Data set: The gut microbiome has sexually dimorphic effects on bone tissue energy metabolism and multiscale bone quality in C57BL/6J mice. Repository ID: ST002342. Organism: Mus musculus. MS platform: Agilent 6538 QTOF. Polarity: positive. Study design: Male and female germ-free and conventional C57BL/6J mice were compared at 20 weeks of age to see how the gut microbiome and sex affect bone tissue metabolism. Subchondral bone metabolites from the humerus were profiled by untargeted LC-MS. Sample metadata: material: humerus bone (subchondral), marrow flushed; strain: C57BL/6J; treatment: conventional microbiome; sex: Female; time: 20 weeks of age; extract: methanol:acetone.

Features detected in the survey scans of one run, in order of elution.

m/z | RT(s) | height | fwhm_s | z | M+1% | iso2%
102.222 | 6 | 5.6e2 | 3 | - | - | -
702.850 | 11 | 5.5e3 | 7 | - | - | -
305.148 | 11 | 4.5e3 | 7 | - | - | -
838.824 | 11 | 3.6e3 | 35 | - | - | -
243.936 | 11 | 3.1e3 | 39 | - | - | -
198.121 | 11 | 3.0e3 | 10 | - | - | -
906.814 | 11 | 2.7e3 | 32 | - | - | -
123.154 | 11 | 2.0e3 | 40 | - | - | -
198.993 | 11 | 1.4e3 | 12 | - | - | -
291.110 | 12 | 2.5e3 | 6 | - | - | -
106.952 | 12 | 2.2e3 | 19 | - | - | -
974.801 | 12 | 2.2e3 | 34 | - | - | -
176.025 | 12 | 1.8e3 | 40 | - | - | -
131.959 | 14 | 3.7e3 | 41 | - | - | -
268.958 | 14 | 3.7e3 | 40 | - | - | -
106.062 | 14 | 2.9e3 | 40 | - | - | -
162.008 | 14 | 2.6e3 | 9 | - | - | -
126.969 | 14 | 2.0e3 | 8 | - | - | -
147.087 | 14 | 1.6e3 | 11 | - | - | -
259.108 | 14 | 1.6e3 | 14 | - | - | -
124.148 | 14 | 1.5e3 | 13 | - | - | -
311.923 | 14 | 1.3e3 | 27 | - | - | -
111.088 | 15 | 3.5e3 | 32 | - | - | -
349.176 | 15 | 2.0e3 | 31 | - | - | -
1110.772 | 15 | 1.2e3 | 23 | - | - | -
175.030 | 16 | 4.5e3 | 41 | - | - | -
298.022 | 16 | 2.2e3 | 31 | - | - | -
166.128 | 16 | 1.8e3 | 11 | - | - | -
269.991 | 16 | 1.8e3 | 26 | - | - | -
515.882 | 16 | 1.5e3 | 33 | - | - | -
267.113 | 16 | 1.5e3 | 18 | - | - | -
226.210 | 16 | 1.3e3 | 15 | - | - | -
296.990 | 16 | 1.2e3 | 13 | - | - | -
102.187 | 18 | 4.6e3 | 34 | - | - | -
152.115 | 18 | 2.4e3 | 41 | - | - | -
189.010 | 18 | 1.9e3 | 38 | - | - | -
106.955 | 18 | 1.8e3 | 33 | - | - | -
141.134 | 18 | 1.2e3 | 15 | - | - | -
528.902 | 18 | 1.1e3 | 14 | - | - | -
176.062 | 19 | 5.1e3 | 41 | - | - | -
107.965 | 19 | 5.0e3 | 40 | - | - | -
770.841 | 19 | 4.1e3 | 27 | - | - | -
104.958 | 19 | 3.2e3 | 34 | - | - | -
128.140 | 19 | 3.1e3 | 33 | - | - | -
583.873 | 19 | 1.7e3 | 10 | - | - | -
507.324 | 19 | 1.5e3 | 7 | - | - | -
255.054 | 20 | 4.1e3 | 41 | - | - | -
151.126 | 20 | 3.5e3 | 42 | - | - | -
198.125 | 20 | 3.0e3 | 29 | - | - | -
311.002 | 20 | 2.0e3 | 39 | - | - | -
295.936 | 20 | 1.4e3 | 20 | - | - | -
369.258 | 20 | 1.3e3 | 14 | - | - | -
542.919 | 20 | 1.3e3 | 18 | - | - | -
298.965 | 22 | 5.1e3 | 36 | - | - | -
191.024 | 22 | 2.0e3 | 41 | - | - | -
284.326 | 22 | 1.4e3 | 14 | - | - | -
227.011 | 22 | 1.2e3 | 15 | - | - | -
256.957 | 23 | 3.7e3 | 39 | - | - | -
176.141 | 23 | 3.6e3 | 34 | - | - | -
227.950 | 23 | 2.1e3 | 36 | - | - | -
274.058 | 23 | 1.9e3 | 41 | - | - | -
200.950 | 23 | 1.6e3 | 8 | - | - | -
134.016 | 25 | 4.4e3 | 40 | - | - | -
130.155 | 25 | 4.4e3 | 41 | - | - | -
431.060 | 25 | 2.2e3 | 40 | - | - | -
227.027 | 25 | 1.6e3 | 29 | - | - | -
447.894 | 25 | 1.3e3 | 18 | - | - | -
291.116 | 26 | 3.1e3 | 29 | - | - | -
167.152 | 26 | 2.6e3 | 33 | - | - | -
288.074 | 26 | 1.8e3 | 26 | - | - | -
102.197 | 26 | 1.4e3 | 27 | - | - | -
297.164 | 26 | 1.3e3 | 12 | - | - | -
161.013 | 27 | 3.0e3 | 40 | - | - | -
133.980 | 27 | 2.2e3 | 21 | - | - | -
288.150 | 29 | 2.0e3 | 40 | - | - | -
126.969 | 29 | 1.7e3 | 19 | - | - | -
219.054 | 29 | 1.2e3 | 15 | - | - | -
190.039 | 31 | 2.7e3 | 38 | - | - | -
323.039 | 31 | 1.6e3 | 26 | - | - | -
366.950 | 31 | 1.5e3 | 15 | - | - | -
333.150 | 31 | 1.2e3 | 15 | - | - | -
291.110 | 33 | 2.8e3 | 18 | - | - | -
162.012 | 33 | 2.4e3 | 22 | - | - | -
177.010 | 33 | 2.1e3 | 40 | - | - | -
502.931 | 33 | 1.5e3 | 26 | - | - | -
447.901 | 33 | 1.3e3 | 18 | - | - | -
231.058 | 34 | 3.7e3 | 26 | - | - | -
233.072 | 34 | 2.2e3 | 41 | - | - | -
227.158 | 34 | 1.7e3 | 40 | - | - | -
241.039 | 34 | 1.6e3 | 19 | - | - | -
135.102 | 35 | 2.8e3 | 40 | - | - | -
204.058 | 35 | 2.5e3 | 31 | - | - | -
389.243 | 35 | 2.2e3 | 40 | - | - | -
289.155 | 35 | 2.2e3 | 41 | - | - | -
165.009 | 35 | 1.9e3 | 14 | - | - | -
270.969 | 37 | 3.7e3 | 10 | - | - | -
188.026 | 37 | 3.4e3 | 38 | - | - | -
139.121 | 37 | 3.0e3 | 38 | - | - | -
245.095 | 37 | 2.7e3 | 42 | - | - | -
146.999 | 37 | 1.8e3 | 25 | - | - | -
336.944 | 37 | 1.3e3 | 16 | - | - | -
303.135 | 37 | 1.2e3 | 11 | - | - | -
329.100 | 37 | 1.2e3 | 11 | - | - | -
164.139 | 38 | 3.7e3 | 41 | - | - | -
160.031 | 38 | 2.6e3 | 41 | - | - | -
133.980 | 38 | 1.8e3 | 14 | - | - | -
113.105 | 38 | 1.6e3 | 14 | - | - | -
158.013 | 38 | 1.6e3 | 35 | - | - | -
259.108 | 38 | 1.4e3 | 19 | - | - | -
273.160 | 38 | 1.3e3 | 14 | - | - | -
178.154 | 38 | 1.1e3 | 16 | - | - | -
252.965 | 40 | 1.9e3 | 11 | - | - | -
369.258 | 40 | 1.6e3 | 12 | - | - | -
295.147 | 41 | 3.6e3 | 41 | - | - | -
162.008 | 41 | 2.7e3 | 18 | - | - | -
289.119 | 41 | 2.7e3 | 40 | - | - | -
213.007 | 41 | 2.4e3 | 41 | - | - | -
133.956 | 41 | 2.1e3 | 41 | - | - | -
331.204 | 41 | 1.9e3 | 40 | - | - | -
355.141 | 41 | 1.8e3 | 39 | - | - | -
317.116 | 41 | 1.6e3 | 16 | - | - | -
144.977 | 42 | 5.3e3 | 40 | - | - | -
315.187 | 42 | 1.9e3 | 31 | - | - | -
147.087 | 42 | 1.8e3 | 8 | - | - | -
198.993 | 42 | 1.7e3 | 22 | - | - | -
507.324 | 42 | 1.2e3 | 10 | - | - | -
319.145 | 44 | 3.5e3 | 40 | - | - | -
190.044 | 44 | 1.8e3 | 8 | - | - | -
312.033 | 44 | 1.7e3 | 23 | - | - | -
260.044 | 44 | 1.3e3 | 8 | - | - | -
104.104 | 44 | 1.2e3 | 23 | - | - | -
262.129 | 44 | 1.2e3 | 7 | - | - | -
231.053 | 45 | 4.0e3 | 11 | - | - | -
282.271 | 45 | 1.9e3 | 12 | - | - | -
213.144 | 46 | 1.1e3 | 7 | - | - | -
107.070 | 48 | 3.5e3 | 41 | - | - | -
711.386 | 52 | 5.7e3 | 7 | - | - | -
315.156 | 116 | 5.7e3 | 12 | - | - | -
319.132 | 116 | 5.3e3 | 5 | - | - | -
311.923 | 149 | 5.2e3 | 15 | - | - | -
104.452 | 154 | 4.9e3 | 7 | - | - | -
176.141 | 161 | 4.8e3 | 8 | - | - | -
138.044 | 163 | 5.7e3 | 15 | - | - | -
562.360 | 166 | 5.5e3 | 7 | - | - | -
122.160 | 168 | 5.6e3 | 16 | - | - | -
538.277 | 168 | 5.1e3 | 11 | - | - | -
124.249 | 170 | 3.8e3 | 11 | - | - | -
442.120 | 173 | 5.4e3 | 5 | - | - | -
372.158 | 173 | 5.2e3 | 8 | - | - | -
207.175 | 173 | 4.6e3 | 10 | - | - | -
124.241 | 176 | 3.8e3 | 5 | - | - | -
124.229 | 176 | 3.7e3 | 15 | - | - | -
147.087 | 177 | 5.6e3 | 50 | - | - | -
124.191 | 177 | 4.9e3 | 27 | - | - | -
560.292 | 183 | 5.1e3 | 10 | - | - | -
977.592 | 183 | 4.7e3 | 7 | - | - | -
104.257 | 184 | 4.2e3 | 20 | - | - | -
553.234 | 185 | 5.6e3 | 5 | - | - | -
139.117 | 191 | 5.6e3 | 30 | - | - | -
207.175 | 191 | 5.4e3 | 20 | - | - | -
104.222 | 192 | 5.3e3 | 16 | - | - | -
584.377 | 195 | 5.3e3 | 14 | - | - | -
215.139 | 195 | 5.0e3 | 20 | - | - | -
595.349 | 196 | 5.5e3 | 15 | - | - | -
312.015 | 200 | 5.4e3 | 8 | - | - | -
251.198 | 200 | 4.8e3 | 37 | - | - | -
583.873 | 203 | 4.0e3 | 10 | - | - | -
294.932 | 204 | 4.3e3 | 26 | - | - | -
404.912 | 206 | 4.4e3 | 10 | - | - | -
243.019 | 207 | 5.4e3 | 15 | - | - | -
603.335 | 208 | 5.7e3 | 14 | - | - | -
104.360 | 208 | 4.2e3 | 19 | - | - | -
606.389 | 210 | 5.5e3 | 15 | - | - | -
452.210 | 210 | 4.7e3 | 12 | - | - | -
702.859 | 210 | 4.2e3 | 16 | - | - | -
472.898 | 211 | 5.3e3 | 18 | - | - | -
131.959 | 211 | 5.2e3 | 48 | - | - | -
446.886 | 211 | 5.1e3 | 11 | - | - | -
104.293 | 213 | 5.3e3 | 8 | - | - | -
151.126 | 213 | 4.4e3 | 42 | - | - | -
598.842 | 213 | 4.2e3 | 15 | - | - | -
718.835 | 213 | 4.0e3 | 19 | - | - | -
565.349 | 214 | 4.5e3 | 7 | - | - | -
104.325 | 214 | 4.5e3 | 11 | - | - | -
625.854 | 218 | 4.4e3 | 22 | - | - | -
583.873 | 218 | 4.4e3 | 7 | - | - | -
802.797 | 218 | 3.3e3 | 8 | - | - | -
488.867 | 219 | 5.2e3 | 35 | - | - | -
776.790 | 219 | 4.7e3 | 26 | - | - | -
628.398 | 221 | 4.9e3 | 15 | - | - | -
603.335 | 222 | 5.2e3 | 11 | - | - | -
595.349 | 222 | 5.0e3 | 11 | - | - | -
610.352 | 222 | 4.8e3 | 11 | - | - | -
582.856 | 222 | 4.4e3 | 20 | - | - | -
104.403 | 222 | 4.0e3 | 14 | - | - | -
636.391 | 223 | 5.2e3 | 7 | - | - | -
130.155 | 223 | 5.1e3 | 41 | - | - | -
760.812 | 223 | 4.5e3 | 29 | - | - | -
103.998 | 223 | 4.0e3 | 23 | - | - | -
556.856 | 225 | 5.7e3 | 37 | - | - | -
692.827 | 225 | 5.2e3 | 31 | - | - | -
135.102 | 226 | 4.4e3 | 22 | - | - | -
176.141 | 229 | 5.1e3 | 52 | - | - | -
614.810 | 229 | 4.3e3 | 20 | - | - | -
436.856 | 230 | 5.6e3 | 20 | - | - | -
658.398 | 234 | 5.5e3 | 14 | - | - | -
617.357 | 236 | 4.4e3 | 11 | - | - | -
708.800 | 237 | 5.1e3 | 31 | - | - | -
368.864 | 237 | 4.9e3 | 14 | - | - | -
572.824 | 238 | 4.3e3 | 20 | - | - | -
462.855 | 240 | 5.0e3 | 7 | - | - | -
139.910 | 240 | 4.9e3 | 11 | - | - | -
640.812 | 240 | 4.6e3 | 23 | - | - | -
629.880 | 240 | 4.5e3 | 8 | - | - | -
724.778 | 241 | 3.7e3 | 11 | - | - | -
164.139 | 243 | 4.9e3 | 50 | - | - | -
116.106 | 245 | 5.3e3 | 18 | - | - | -
340.176 | 248 | 5.6e3 | 8 | - | - | -
555.232 | 248 | 5.0e3 | 14 | - | - | -
326.210 | 249 | 5.6e3 | 5 | - | - | -
724.928 | 251 | 5.5e3 | 11 | - | - | -
599.259 | 252 | 5.1e3 | 10 | - | - | -
382.276 | 252 | 4.8e3 | 8 | - | - | -
118.082 | 252 | 3.8e3 | 14 | - | - | -
178.020 | 253 | 5.3e3 | 10 | - | - | -
713.967 | 253 | 3.8e3 | 5 | - | - | -
394.199 | 253 | 3.5e3 | 7 | - | - | -
630.387 | 255 | 5.3e3 | 10 | - | - | -
139.910 | 255 | 4.7e3 | 10 | - | - | -
232.891 | 255 | 4.0e3 | 12 | - | - | -
216.918 | 256 | 3.9e3 | 10 | - | - | -
708.458 | 257 | 5.0e3 | 5 | - | - | -
130.155 | 259 | 3.9e3 | 60 | - | - | -
131.046 | 260 | 3.8e3 | 16 | - | - | -
370.175 | 262 | 4.5e3 | 5 | - | - | -
746.444 | 262 | 3.6e3 | 10 | - | - | -
147.041 | 263 | 5.2e3 | 23 | - | - | -
651.899 | 263 | 4.0e3 | 15 | - | - | -
539.262 | 264 | 5.3e3 | 18 | - | - | -
240.241 | 264 | 4.0e3 | 14 | - | - | -
673.908 | 264 | 3.4e3 | 15 | - | - | -
187.955 | 266 | 5.0e3 | 27 | - | - | -
141.134 | 266 | 3.2e3 | 38 | - | - | -
463.970 | 267 | 5.4e3 | 12 | - | - | -
727.993 | 267 | 4.5e3 | 10 | 2 | 78 | -
378.207 | 267 | 4.4e3 | 10 | - | - | -
649.912 | 267 | 3.8e3 | 7 | - | - | -
170.982 | 267 | 3.7e3 | 11 | - | - | -
479.950 | 267 | 3.6e3 | 7 | - | - | -
374.934 | 268 | 4.8e3 | 14 | - | - | -
454.164 | 268 | 4.0e3 | 25 | - | - | -
480.247 | 270 | 3.4e3 | 12 | - | - | -
214.136 | 271 | 3.4e3 | 18 | - | - | -
716.450 | 272 | 4.0e3 | 8 | 2 | 89 | -
229.149 | 272 | 3.1e3 | 16 | - | - | -
227.939 | 272 | 2.6e3 | 12 | - | - | -
217.103 | 275 | 5.1e3 | 31 | - | - | -
162.109 | 275 | 3.5e3 | 34 | - | - | -
682.394 | 277 | 4.9e3 | 7 | 2 | 72 | -
285.900 | 277 | 4.0e3 | 18 | - | - | -
205.063 | 277 | 4.0e3 | 52 | - | - | -
114.088 | 277 | 3.0e3 | 80 | - | - | -
365.100 | 278 | 5.5e3 | 38 | - | - | -
674.911 | 278 | 5.2e3 | 7 | - | - | -
768.487 | 278 | 4.7e3 | 10 | - | - | -
214.222 | 279 | 4.4e3 | 14 | - | - | -
760.467 | 279 | 4.1e3 | 8 | - | - | -
750.002 | 279 | 3.1e3 | 10 | - | - | -
307.254 | 281 | 4.7e3 | 10 | - | - | -
122.160 | 281 | 2.1e3 | 29 | - | - | -
442.295 | 282 | 5.4e3 | 23 | - | - | -
116.102 | 283 | 4.9e3 | 50 | - | - | -
201.226 | 283 | 4.0e3 | 7 | - | - | -
158.114 | 283 | 3.4e3 | 19 | - | - | -
198.125 | 283 | 3.1e3 | 34 | - | - | -
738.465 | 285 | 5.2e3 | 8 | 2 | 81 | -
173.199 | 285 | 4.7e3 | 14 | - | - | -
208.147 | 285 | 3.2e3 | 16 | - | - | -
124.427 | 285 | 2.9e3 | 11 | - | - | -
124.582 | 285 | 1.7e3 | 10 | - | - | -
748.516 | 286 | 5.6e3 | 10 | - | - | -
706.395 | 286 | 3.4e3 | 7 | - | - | -
752.547 | 286 | 2.8e3 | 7 | - | - | -
750.535 | 287 | 3.9e3 | 8 | - | - | -
180.899 | 287 | 3.1e3 | 72 | - | - | -
479.241 | 287 | 2.9e3 | 8 | - | - | -
192.020 | 287 | 2.8e3 | 16 | - | - | -
217.097 | 289 | 4.2e3 | 18 | - | - | -
786.494 | 289 | 4.0e3 | 8 | - | - | -
772.522 | 289 | 3.2e3 | 14 | - | - | -
151.126 | 289 | 2.8e3 | 11 | - | - | -
124.512 | 289 | 2.1e3 | 11 | - | - | -
124.567 | 289 | 2.0e3 | 10 | - | - | -
768.544 | 290 | 5.2e3 | 10 | 1 | 60 | -
766.531 | 290 | 4.9e3 | 11 | - | - | -
788.514 | 290 | 4.0e3 | 7 | - | - | -
782.481 | 292 | 3.7e3 | 8 | - | - | -
271.960 | 292 | 3.1e3 | 33 | - | - | -
487.276 | 292 | 2.1e3 | 16 | - | - | -
696.420 | 293 | 5.1e3 | 8 | - | - | -
784.476 | 293 | 4.4e3 | 11 | - | - | -
198.855 | 293 | 3.1e3 | 16 | - | - | -
131.959 | 293 | 2.0e3 | 12 | - | - | -
109.081 | 293 | 1.8e3 | 8 | - | - | -
126.089 | 294 | 5.4e3 | 97 | - | - | -
124.330 | 294 | 4.1e3 | 12 | - | - | -
720.916 | 294 | 4.0e3 | 5 | - | - | -
123.154 | 296 | 3.8e3 | 185 | - | - | -
102.053 | 296 | 3.4e3 | 15 | - | - | -
136.057 | 296 | 2.6e3 | 25 | - | - | -
124.481 | 297 | 2.9e3 | 14 | - | - | -
138.150 | 298 | 4.0e3 | 93 | - | - | -
124.454 | 298 | 3.4e3 | 18 | - | - | -
124.443 | 298 | 3.1e3 | 15 | - | - | -
488.290 | 298 | 2.3e3 | 19 | - | - | -
138.171 | 298 | 1.7e3 | 14 | - | - | -
281.839 | 301 | 2.9e3 | 76 | - | - | -
124.551 | 301 | 2.4e3 | 11 | - | - | -
797.505 | 301 | 2.3e3 | 5 | - | - | -
794.022 | 301 | 1.8e3 | 10 | 2 | 131 | -
804.493 | 302 | 3.3e3 | 7 | - | - | -
106.062 | 302 | 1.9e3 | 7 | - | - | -
124.707 | 302 | 1.3e3 | 16 | - | - | -
124.400 | 304 | 3.8e3 | 37 | - | - | -
718.434 | 304 | 2.9e3 | 5 | - | - | -
134.113 | 304 | 1.9e3 | 11 | - | - | -
453.164 | 305 | 3.0e3 | 10 | - | - | -
124.629 | 305 | 1.9e3 | 22 | - | - | -
124.652 | 305 | 1.7e3 | 12 | - | - | -
856.534 | 307 | 5.6e3 | 8 | 1 | 55 | -
828.502 | 307 | 5.2e3 | 10 | - | - | -
122.068 | 307 | 2.9e3 | 27 | - | - | -
425.748 | 307 | 2.5e3 | 5 | - | - | -
399.353 | 307 | 2.0e3 | 5 | - | - | -
124.458 | 308 | 3.2e3 | 14 | - | - | -
742.932 | 308 | 2.6e3 | 5 | - | - | -
171.182 | 308 | 2.5e3 | 23 | - | - | -
782.491 | 308 | 2.4e3 | 5 | - | - | -
371.320 | 309 | 5.5e3 | 10 | - | - | -
154.021 | 309 | 2.8e3 | 10 | - | - | -
272.787 | 309 | 1.8e3 | 16 | - | - | -
138.048 | 311 | 5.1e3 | 10 | - | - | -
194.112 | 311 | 2.9e3 | 23 | - | - | -
165.985 | 311 | 2.7e3 | 12 | - | - | -
176.141 | 311 | 2.3e3 | 8 | - | - | -
270.792 | 311 | 1.6e3 | 19 | - | - | -
138.052 | 312 | 4.3e3 | 20 | - | - | -
176.002 | 312 | 3.7e3 | 10 | - | - | -
415.201 | 312 | 2.1e3 | 7 | - | - | -
808.503 | 312 | 1.4e3 | 5 | - | - | -
858.513 | 313 | 1.8e3 | 11 | - | - | -
552.261 | 315 | 3.0e3 | 12 | - | - | -
240.230 | 316 | 5.5e3 | 11 | - | - | -
365.273 | 316 | 5.4e3 | 10 | - | - | -
124.268 | 316 | 5.3e3 | 12 | - | - | -
836.532 | 316 | 4.1e3 | 26 | 1 | 52 | -
554.282 | 316 | 3.2e3 | 12 | - | - | -
374.732 | 316 | 1.8e3 | 19 | - | - | -
816.543 | 316 | 1.8e3 | 5 | - | - | -
198.860 | 317 | 3.1e3 | 37 | - | - | -
506.282 | 317 | 2.6e3 | 8 | - | - | -
341.794 | 317 | 1.7e3 | 18 | - | - | -
124.621 | 317 | 1.6e3 | 14 | - | - | -
804.503 | 319 | 2.6e3 | 8 | - | - | -
124.392 | 320 | 3.2e3 | 11 | - | - | -
812.533 | 320 | 2.8e3 | 27 | - | - | -
399.750 | 320 | 2.2e3 | 26 | - | - | -
834.519 | 320 | 2.0e3 | 12 | - | - | -
316.769 | 320 | 1.5e3 | 18 | - | - | -
447.761 | 322 | 4.3e3 | 5 | - | - | -
872.533 | 322 | 4.3e3 | 7 | - | - | -
900.565 | 322 | 3.6e3 | 8 | - | - | -
893.461 | 322 | 3.2e3 | 7 | - | - | -
461.778 | 322 | 3.0e3 | 8 | - | - | -
272.787 | 322 | 2.2e3 | 14 | - | - | -
314.773 | 322 | 2.1e3 | 30 | - | - | -
112.891 | 323 | 4.6e3 | 18 | - | - | -
838.552 | 323 | 2.3e3 | 19 | - | - | -
788.534 | 323 | 1.7e3 | 15 | - | - | -
132.099 | 323 | 1.6e3 | 12 | - | - | -
798.409 | 323 | 1.3e3 | 10 | - | - | -
258.812 | 324 | 4.8e3 | 52 | - | - | -
840.548 | 324 | 2.2e3 | 8 | - | - | -
568.015 | 324 | 1.7e3 | 5 | - | - | -
196.860 | 326 | 3.9e3 | 74 | - | - | -
138.904 | 326 | 3.3e3 | 64 | - | - | -
136.057 | 326 | 1.7e3 | 15 | - | - | -
124.644 | 327 | 1.6e3 | 14 | - | - | -
124.380 | 328 | 3.2e3 | 8 | - | - | -
372.735 | 328 | 2.4e3 | 18 | - | - | -
490.645 | 328 | 1.9e3 | 10 | - | - | -
122.160 | 328 | 1.5e3 | 11 | - | - | -
283.833 | 330 | 3.0e3 | 94 | - | - | -
475.321 | 330 | 2.1e3 | 8 | - | - | -
430.692 | 330 | 2.0e3 | 38 | - | - | -
111.940 | 331 | 1.9e3 | 8 | - | - | -
464.308 | 332 | 5.6e3 | 12 | - | - | -
207.010 | 332 | 3.1e3 | 22 | - | - | -
148.084 | 332 | 1.9e3 | 14 | - | - | -
486.287 | 332 | 1.8e3 | 7 | - | - | -
